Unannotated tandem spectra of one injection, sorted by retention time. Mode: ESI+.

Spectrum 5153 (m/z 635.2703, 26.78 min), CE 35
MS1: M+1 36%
<pre>
• 618.2159(999)
• 590.4291(22)
• 499.3333(14)
• 481.3096(21)
• 469.2313(50)
• 468.2393(18)
</pre>

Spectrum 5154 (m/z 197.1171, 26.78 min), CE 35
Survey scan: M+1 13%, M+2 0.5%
<pre>
• 179.0580(999)
• 161.1086(125)
• 151.1760(11)
• 135.0894(576)
• 133.1638(26)
• 107.0914(41)
</pre>

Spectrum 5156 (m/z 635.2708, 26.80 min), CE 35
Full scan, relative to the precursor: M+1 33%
<pre>
• 618.2617(293)
• 617.2178(999)
• 605.2267(15)
• 589.2623(21)
• 498.1682(20)
• 480.2322(22)
• 469.1433(17)
• 468.1353(67)
• 398.1733(18)
</pre>

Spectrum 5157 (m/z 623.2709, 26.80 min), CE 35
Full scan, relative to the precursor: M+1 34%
<pre>
• 605.1711(999)
• 587.2458(98)
• 577.2782(66)
• 561.2934(16)
• 486.1130(31)
• 468.1548(73)
• 460.2309(73)
• 442.2651(25)
</pre>

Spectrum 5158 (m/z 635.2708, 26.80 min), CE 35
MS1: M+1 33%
<pre>
• 618.2308(999)
• 590.3864(23)
• 499.2992(15)
• 481.2855(17)
• 469.2798(45)
• 468.1753(17)
</pre>

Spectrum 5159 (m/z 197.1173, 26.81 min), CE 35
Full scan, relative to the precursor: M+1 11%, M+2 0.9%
<pre>
• 179.0837(999)
• 161.1112(111)
• 151.1742(15)
• 135.1075(586)
• 133.0688(25)
• 107.0547(43)
</pre>

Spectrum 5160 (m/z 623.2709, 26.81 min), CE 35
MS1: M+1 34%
<pre>
• 606.1301(999)
• 588.2013(103)
• 578.2399(70)
• 562.2718(13)
• 544.3227(11)
• 487.1237(27)
• 486.0488(13)
• 469.2234(56)
• 468.2558(31)
• 461.2462(46)
• 460.2411(20)
• 443.2239(19)
</pre>

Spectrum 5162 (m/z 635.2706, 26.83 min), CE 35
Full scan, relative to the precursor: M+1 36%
<pre>
• 618.2339(310)
• 617.2233(999)
• 615.1923(12)
• 607.2513(10)
• 589.2831(21)
• 498.3336(18)
• 480.1922(25)
• 469.2441(18)
• 468.1764(66)
• 398.2182(12)
</pre>

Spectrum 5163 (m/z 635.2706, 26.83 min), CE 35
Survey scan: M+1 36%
<pre>
• 618.1688(999)
• 590.2496(21)
• 499.2762(12)
• 481.3381(21)
• 469.2208(46)
• 468.3082(23)
</pre>

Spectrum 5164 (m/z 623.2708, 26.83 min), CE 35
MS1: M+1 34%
<pre>
• 605.1462(999)
• 587.1636(105)
• 577.3639(66)
• 561.2187(11)
• 486.1486(41)
• 468.2117(84)
• 460.1975(60)
• 442.3164(26)
</pre>

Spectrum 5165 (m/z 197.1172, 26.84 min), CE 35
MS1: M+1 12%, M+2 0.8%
<pre>
• 179.0944(999)
• 161.0663(125)
• 155.0437(11)
• 151.1379(12)
• 137.1037(10)
• 135.0985(565)
• 133.1562(25)
• 93.1086(10)
</pre>

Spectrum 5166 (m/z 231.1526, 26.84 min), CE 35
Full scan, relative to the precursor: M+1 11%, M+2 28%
<pre>
• 213.1792(64)
• 203.2005(10)
• 187.1511(13)
• 186.0937(38)
• 171.1320(16)
• 158.0003(185)
• 156.9671(11)
• 149.0683(999)
• 132.1127(13)
• 130.9523(21)
• 127.0782(53)
• 122.0668(48)
• 103.9815(144)
• 85.1021(12)
• 83.0537(181)
• 74.0208(346)
</pre>

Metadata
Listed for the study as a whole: Physcomitrium patens, blank sample
MS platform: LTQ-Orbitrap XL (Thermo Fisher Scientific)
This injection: tissue: gametophore; organism: Physcomitrium patens; strain: Gransden; treatment: 34S treatment
Dataset: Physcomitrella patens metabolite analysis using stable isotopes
